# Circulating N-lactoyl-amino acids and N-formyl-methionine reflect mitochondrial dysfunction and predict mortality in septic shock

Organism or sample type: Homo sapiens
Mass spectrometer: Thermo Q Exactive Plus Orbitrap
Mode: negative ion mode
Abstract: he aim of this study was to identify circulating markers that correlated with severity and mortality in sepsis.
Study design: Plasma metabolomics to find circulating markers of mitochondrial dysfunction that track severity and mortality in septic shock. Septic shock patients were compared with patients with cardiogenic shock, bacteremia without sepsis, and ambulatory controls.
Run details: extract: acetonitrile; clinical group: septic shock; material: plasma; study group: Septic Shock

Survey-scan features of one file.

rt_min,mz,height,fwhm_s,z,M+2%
1.83,144.045,5.3e5,11,1,-
1.83,129.031,2.3e5,11,-,-
1.83,223.065,2.0e5,10,-,-
1.83,430.296,1.2e5,8,1,-
1.83,495.308,5.9e4,14,-,-
1.83,236.971,4.3e4,52,-,-
1.83,169.018,4.2e4,12,-,-
1.83,223.098,3.9e4,6,-,-
1.83,139.076,3.7e4,8,-,-
1.83,137.892,3.7e4,17,-,-
1.83,99.045,3.6e4,23,-,-
1.83,226.018,2.9e4,11,-,-
1.85,117.030,6.5e5,12,-,-
1.85,432.312,2.7e5,18,1,-
1.85,171.103,2.0e5,34,-,-
1.85,113.097,1.9e5,18,-,-
1.85,210.093,1.3e5,16,1,-
1.85,997.587,1.1e5,7,1,-
1.85,498.340,7.6e4,11,-,-
1.85,149.061,5.0e4,22,-,-
1.85,499.255,5.0e4,13,-,-
1.85,439.374,4.8e4,6,-,-
1.85,138.020,4.6e4,49,-,-
1.85,598.215,4.6e4,8,-,-
1.85,428.282,3.9e4,6,-,-
1.85,388.258,3.9e4,12,-,-
1.85,538.254,3.6e4,13,-,-
1.85,498.350,3.4e4,6,-,-
1.85,287.044,3.1e4,7,-,-
1.85,228.205,3.0e4,11,-,-
1.87,142.062,6.3e5,11,1,-
1.87,134.007,3.5e5,17,-,-
1.87,577.375,1.2e5,24,1,-
1.87,268.997,1.2e5,11,-,-
1.87,580.293,1.1e5,16,1,-
1.87,213.045,1.0e5,11,-,-
1.87,331.061,9.2e4,11,-,-
1.87,197.118,8.0e4,19,-,-
1.87,179.995,6.1e4,16,-,-
1.87,446.301,4.8e4,11,-,-
